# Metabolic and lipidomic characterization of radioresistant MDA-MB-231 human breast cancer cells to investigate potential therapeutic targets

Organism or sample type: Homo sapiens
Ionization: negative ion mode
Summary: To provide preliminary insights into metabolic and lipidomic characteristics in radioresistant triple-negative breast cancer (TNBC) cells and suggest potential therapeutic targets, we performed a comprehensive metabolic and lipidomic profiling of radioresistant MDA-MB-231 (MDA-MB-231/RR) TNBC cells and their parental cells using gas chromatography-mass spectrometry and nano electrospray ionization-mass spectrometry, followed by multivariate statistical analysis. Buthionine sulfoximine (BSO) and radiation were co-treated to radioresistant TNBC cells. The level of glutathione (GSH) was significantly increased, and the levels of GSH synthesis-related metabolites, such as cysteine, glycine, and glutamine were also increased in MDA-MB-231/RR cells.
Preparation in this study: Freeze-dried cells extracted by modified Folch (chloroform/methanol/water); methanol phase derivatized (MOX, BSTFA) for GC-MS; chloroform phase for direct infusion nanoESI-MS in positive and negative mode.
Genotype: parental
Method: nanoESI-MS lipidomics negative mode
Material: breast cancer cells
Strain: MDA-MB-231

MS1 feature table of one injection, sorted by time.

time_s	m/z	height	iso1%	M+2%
27	598.1	2.3e3	-	-
28	583.7	5.1e3	-	-
28	615.2	3.5e3	-	-
28	776.5	3.1e3	74	-
28	805.3	3.0e3	-	-
28	762.4	2.9e3	59	-
28	1064.1	2.6e3	-	-
28	883.6	2.6e3	-	-
28	722.8	2.5e3	-	-
28	560.2	5.6e3	-	-
28	567.4	3.9e3	-	-
28	888.6	3.7e3	-	-
28	616.0	5.3e3	-	-
28	613.3	3.9e3	-	-
28	748.2	2.9e3	-	-
28	512.1	2.8e3	-	-
28	626.3	2.4e3	-	-
28	857.6	2.3e3	-	-
28	641.9	2.2e3	-	-
28	567.3	4.4e3	-	-
28	630.7	3.2e3	-	-
28	832.2	2.7e3	-	-
28	634.3	2.3e3	-	-
28	595.5	4.7e3	-	-
28	612.5	4.3e3	-	-
28	718.6	4.0e3	68	-
28	590.1	4.0e3	-	-
28	784.3	3.6e3	-	-
28	606.2	3.0e3	-	-
28	628.2	2.4e3	-	-
28	777.5	2.3e3	-	-
28	722.5	3.2e3	-	-
28	632.1	3.2e3	-	-
28	577.4	2.9e3	-	-
28	1063.7	2.4e3	-	-
29	589.1	4.7e3	-	-
29	534.1	4.0e3	-	-
29	618.1	2.8e3	-	-
29	865.0	2.7e3	-	-
29	549.5	2.5e3	-	-
29	761.5	5.4e3	-	-
29	789.7	5.0e3	-	-
29	551.2	3.7e3	-	-
29	1039.3	3.0e3	-	-
29	569.0	2.7e3	59	-
29	818.9	2.7e3	-	-
29	750.5	2.6e3	-	-
29	507.1	2.5e3	-	-
29	532.7	2.3e3	-	-
29	758.2	4.5e3	-	-
29	833.6	3.3e3	-	-
29	1066.4	3.2e3	-	-
29	809.3	2.6e3	-	-
29	791.4	2.5e3	-	-
29	507.3	2.5e3	-	-
29	837.0	2.2e3	-	-
29	835.2	4.0e3	-	-
29	588.5	3.9e3	-	-
29	591.1	3.5e3	-	-
29	540.1	3.4e3	-	-
29	623.0	2.6e3	-	-
29	582.6	6.1e3	-	-
29	861.7	4.8e3	65	-
29	551.9	3.5e3	-	-
29	1039.2	2.3e3	-	-
29	567.7	3.4e3	-	-
29	634.9	2.9e3	-	-
29	621.4	2.7e3	-	-
29	640.0	2.7e3	-	-
29	634.9	2.5e3	-	-
29	642.1	2.5e3	-	-
29	523.1	2.3e3	-	-
29	534.5	5.2e3	-	-
29	596.5	4.2e3	-	-
29	598.1	3.7e3	-	-
29	749.6	3.6e3	71	-
29	776.6	3.3e3	-	-
29	845.4	2.3e3	-	-
29	511.9	2.3e3	52	-
29	789.5	6.0e3	-	-
29	718.6	6.0e3	-	-
29	818.6	4.6e3	-	-
29	597.2	3.9e3	-	-
29	533.9	3.7e3	-	-
29	791.4	2.3e3	-	-
29	811.6	2.2e3	-	-
30	748.6	4.4e3	-	-
30	550.2	3.9e3	-	-
30	556.5	3.6e3	-	-
30	615.0	2.4e3	-	-
30	774.5	3.1e3	-	-
30	646.9	2.3e3	60	-
30	745.6	2.2e3	-	-
30	511.3	5.3e3	-	-
30	616.1	5.3e3	-	-
30	1040.4	3.3e3	-	-
30	812.4	2.8e3	57	-
30	579.8	2.6e3	-	-
30	1068.3	2.3e3	-	-
30	720.7	2.3e3	-	-
30	864.5	3.8e3	70	-
30	614.1	3.2e3	-	-
30	581.1	3.1e3	-	-
30	816.6	2.8e3	71	-
30	623.9	2.3e3	-	-
30	557.0	5.4e3	-	-
30	784.7	4.9e3	-	-
30	568.4	4.7e3	-	-
30	593.2	3.9e3	-	-
30	775.6	3.4e3	-	-
30	1064.5	2.6e3	-	-
30	746.6	2.4e3	-	-
30	761.3	6.0e3	-	-
30	578.1	5.2e3	-	-
30	607.8	4.0e3	-	-
30	807.0	3.8e3	-	-
30	889.8	2.9e3	-	-
30	1042.5	2.6e3	-	-
30	777.5	2.6e3	-	-
30	844.4	2.6e3	-	-
30	1036.9	2.4e3	-	-
30	820.4	2.3e3	-	-
30	599.0	2.3e3	-	-
30	1067.0	2.2e3	-	-
30	595.1	5.8e3	-	-
30	790.5	4.4e3	-	-
30	588.4	3.9e3	-	-
30	833.5	3.3e3	-	-
30	569.2	3.0e3	-	-
30	883.8	2.7e3	-	-
30	634.0	2.4e3	-	-
30	1042.8	2.4e3	-	-
30	556.1	2.2e3	-	-
31	819.5	3.6e3	-	-
31	614.2	3.5e3	-	-
31	810.0	3.1e3	-	-
31	790.9	2.9e3	-	-
31	832.3	2.7e3	-	-
31	606.1	2.5e3	-	-
31	634.6	2.4e3	-	-
31	539.4	6.0e3	-	-
31	588.1	5.4e3	-	-
31	889.6	3.9e3	-	-
31	1067.0	3.2e3	101	-
31	581.4	3.0e3	-	-
31	750.5	2.7e3	-	-
31	636.5	2.3e3	-	-
31	837.5	3.0e3	-	-
31	538.9	5.7e3	-	-
31	592.2	5.0e3	-	-
31	757.9	4.1e3	-	-
31	831.6	2.8e3	-	-
31	549.3	2.6e3	-	-
31	747.7	5.6e3	-	-
31	608.3	5.3e3	-	-
31	567.0	4.0e3	-	-
31	615.7	3.8e3	-	-
31	1062.4	2.7e3	-	-
31	548.6	2.5e3	-	-
31	591.2	3.4e3	-	-
31	540.2	3.4e3	-	-
31	634.0	3.3e3	-	-
31	744.7	3.3e3	-	-
31	719.6	3.0e3	71	-
31	721.6	2.4e3	-	-
31	512.1	2.4e3	-	-
31	1038.9	2.4e3	-	-
31	559.4	5.1e3	-	-
31	560.0	4.7e3	-	-
31	592.0	4.4e3	-	-
31	834.4	3.7e3	-	-
31	553.2	2.5e3	-	-
31	821.6	2.4e3	80	-
31	884.5	2.2e3	-	-
32	550.2	4.0e3	-	-
32	759.2	3.7e3	-	-
32	580.6	3.7e3	-	-
32	1038.4	2.9e3	-	-
32	812.5	2.6e3	-	-
32	831.0	2.5e3	-	-
32	773.8	2.4e3	-	-
32	568.1	5.0e3	-	-
32	551.1	4.1e3	-	-
32	600.1	3.5e3	-	-
32	762.4	3.4e3	-	-
32	506.9	2.5e3	-	-
32	1040.2	2.5e3	-	-
32	599.6	2.4e3	-	-
32	830.2	2.2e3	-	-
32	816.4	3.0e3	-	-
32	600.9	2.4e3	-	-
32	484.2	2.4e3	-	-
32	835.6	5.6e3	-	-
32	606.8	5.4e3	-	-
32	748.6	5.0e3	-	-
32	861.6	4.5e3	-	-
32	620.1	2.4e3	-	-
32	649.0	2.3e3	-	-
32	483.1	2.2e3	-	-
32	510.6	5.0e3	-	-
32	558.3	4.5e3	-	-
32	718.6	4.3e3	-	-
32	818.5	4.1e3	-	-
32	819.5	3.7e3	-	-
32	621.9	2.2e3	-	-
32	648.1	2.2e3	-	-
32	759.7	5.8e3	-	-
32	582.4	4.0e3	-	-
32	834.7	3.2e3	-	-
32	617.1	3.1e3	-	-
32	622.6	2.7e3	-	-
32	834.2	2.7e3	-	-
32	642.0	2.4e3	-	-
32	1069.8	2.4e3	69	-
32	863.6	5.8e3	-	-
32	591.8	3.4e3	-	-
32	592.7	3.1e3	-	-
32	762.4	3.1e3	56	-
32	1065.1	3.0e3	-	-
32	625.9	2.3e3	58	-
32	610.8	6.3e3	-	-
32	539.1	6.3e3	-	-
32	790.6	4.3e3	-	-
32	552.2	3.3e3	-	-
32	1065.4	2.9e3	-	-
32	792.5	2.7e3	-	-
32	773.5	2.5e3	-	-
32	637.1	2.4e3	-	-
32	783.3	2.4e3	-	-
32	814.4	2.3e3	-	-
33	565.8	5.8e3	-	-
33	576.2	4.0e3	-	-
33	593.3	3.7e3	-	-
33	615.1	3.2e3	-	-
33	775.5	3.2e3	-	-
33	619.1	2.6e3	-	-
33	749.7	2.4e3	71	-
33	1087.3	2.2e3	-	-
33	744.6	2.2e3	-	-
33	807.8	5.1e3	-	-
33	590.1	4.6e3	-	-
33	810.3	3.6e3	-	-
33	883.6	3.2e3	-	-
33	639.1	2.2e3	-	-
33	595.2	5.2e3	-	-
33	578.1	5.1e3	55	-
33	587.8	5.0e3	-	-
33	578.5	4.3e3	55	-
33	864.7	4.1e3	-	-
33	1063.6	3.2e3	-	-
33	857.5	2.8e3	-	-
33	607.9	4.8e3	-	-
33	789.1	4.7e3	71	-
33	613.1	4.4e3	-	-
33	1066.8	2.7e3	-	-
33	784.9	4.4e3	-	-
33	507.1	3.1e3	-	-
33	774.4	2.4e3	-	-
33	1088.7	2.3e3	-	-
33	556.8	4.8e3	-	-
33	593.3	4.4e3	-	-
33	886.4	4.3e3	-	-
33	810.0	3.5e3	72	-
33	630.9	3.3e3	-	-
33	1040.5	3.3e3	-	-
33	633.2	2.8e3	-	-
33	722.6	2.8e3	51	-
33	719.6	2.4e3	-	-
33	721.6	2.4e3	-	-
33	777.7	2.3e3	-	-
33	534.4	5.4e3	-	-
33	758.2	4.3e3	-	-
33	618.2	3.7e3	-	-
33	885.0	3.6e3	-	-
33	549.0	3.1e3	-	-
33	639.9	2.7e3	-	-
33	749.5	2.6e3	-	-
33	862.7	2.6e3	-	-
33	816.4	2.4e3	-	-
34	596.2	5.5e3	-	-
34	761.3	5.1e3	59	-
34	838.5	2.3e3	-	-
34	762.8	2.3e3	-	-
34	767.6	2.2e3	-	-
34	761.2	5.8e3	52	-
34	567.1	5.2e3	-	-
34	558.1	3.9e3	-	-
34	551.2	3.7e3	-	-
34	775.7	2.9e3	-	-
34	804.5	2.5e3	-	-
34	716.6	2.2e3	-	-
34	616.0	5.3e3	-	-
34	861.6	4.0e3	49	-
34	1038.6	3.1e3	-	-
34	818.1	2.7e3	-	-
34	623.3	2.7e3	-	-
34	811.4	2.2e3	-	-
34	595.2	5.5e3	-	-
34	511.4	5.1e3	-	-
34	888.7	4.1e3	-	-
34	784.3	4.0e3	-	-
34	576.2	3.7e3	-	-
34	864.6	3.4e3	-	-
34	774.6	3.1e3	-	-
34	1012.6	2.7e3	-	-
34	1040.1	2.6e3	-	-
34	1062.6	2.3e3	-	-
34	807.5	5.0e3	-	-
34	809.1	4.3e3	-	-
34	507.4	2.6e3	-	-
34	847.4	2.3e3	-	-
34	888.3	2.2e3	-	-
34	789.5	5.9e3	-	-
34	612.1	4.9e3	-	-
34	615.5	3.7e3	-	-
34	580.2	3.5e3	-	-
34	575.9	3.2e3	-	-
34	569.1	2.8e3	-	-
34	598.2	2.8e3	-	-
34	804.2	2.7e3	-	-
34	630.1	2.3e3	-	-
34	590.1	4.3e3	-	-
34	808.3	4.3e3	-	-
34	831.7	3.2e3	-	-
34	1038.5	3.0e3	-	-
34	791.5	2.6e3	-	-
34	619.2	2.5e3	-	-
34	540.0	2.4e3	-	-
34	623.8	2.4e3	-	-
34	634.1	2.2e3	-	-
34	557.4	4.2e3	-	-
34	835.2	3.5e3	-	-
34	550.4	3.2e3	-	-
34	859.6	2.6e3	75	-
34	750.6	2.4e3	-	-
34	624.3	2.4e3	-	-
34	1084.9	2.2e3	-	-
35	568.2	5.7e3	-	-
35	609.9	5.0e3	-	-
35	785.1	4.2e3	-	-
35	597.3	3.7e3	-	-
35	783.9	3.6e3	-	-
35	719.6	3.0e3	-	-
35	580.0	2.9e3	-	-
35	1067.8	2.6e3	-	-
35	607.0	4.9e3	-	-
35	509.4	4.2e3	-	-
35	607.6	3.9e3	-	-
35	758.8	3.6e3	-	-
35	883.6	3.0e3	-	-
35	512.1	2.6e3	-	-
35	862.6	2.6e3	-	-
35	722.6	2.5e3	-	-
35	889.4	2.4e3	-	-
35	605.9	2.3e3	-	-
35	552.3	3.4e3	-	-
35	592.6	3.2e3	-	-
35	549.3	2.6e3	-	-
35	532.7	2.6e3	-	-
35	626.3	2.5e3	-	-
35	578.7	2.5e3	-	-
35	837.5	2.5e3	-	-
35	836.8	2.7e3	-	-
35	1068.7	2.5e3	-	-
35	610.7	6.0e3	-	-
35	617.1	3.6e3	-	-
35	776.6	3.4e3	-	-
35	579.2	3.3e3	-	-
35	746.6	3.1e3	-	-
35	600.2	2.7e3	-	-
35	857.7	2.3e3	-	-
35	1037.6	2.2e3	-	-
35	642.1	2.2e3	-	-
35	889.7	3.8e3	-	-
35	581.8	3.1e3	-	-
35	1041.6	2.6e3	-	-
35	864.6	3.8e3	-	-
35	732.3	2.2e3	-	-
35	747.1	2.2e3	-	-
35	577.8	3.6e3	-	-
35	567.4	3.5e3	-	-
35	581.2	2.9e3	-	-
35	716.6	2.8e3	-	-
35	632.0	2.7e3	64	-
35	871.3	2.4e3	-	-
36	557.1	4.5e3	-	-
36	588.2	4.4e3	-	-
36	508.8	5.1e3	-	-
36	631.0	2.7e3	-	-
36	508.1	2.3e3	-	-
36	749.6	2.9e3	-	-
36	783.6	2.7e3	-	-
36	583.7	5.8e3	-	-
36	569.3	3.2e3	-	-
36	600.1	3.1e3	-	-
36	1063.9	2.3e3	-	-
36	615.6	4.1e3	-	-
36	540.3	3.5e3	-	-
36	591.9	3.3e3	-	-
36	538.8	4.9e3	-	-
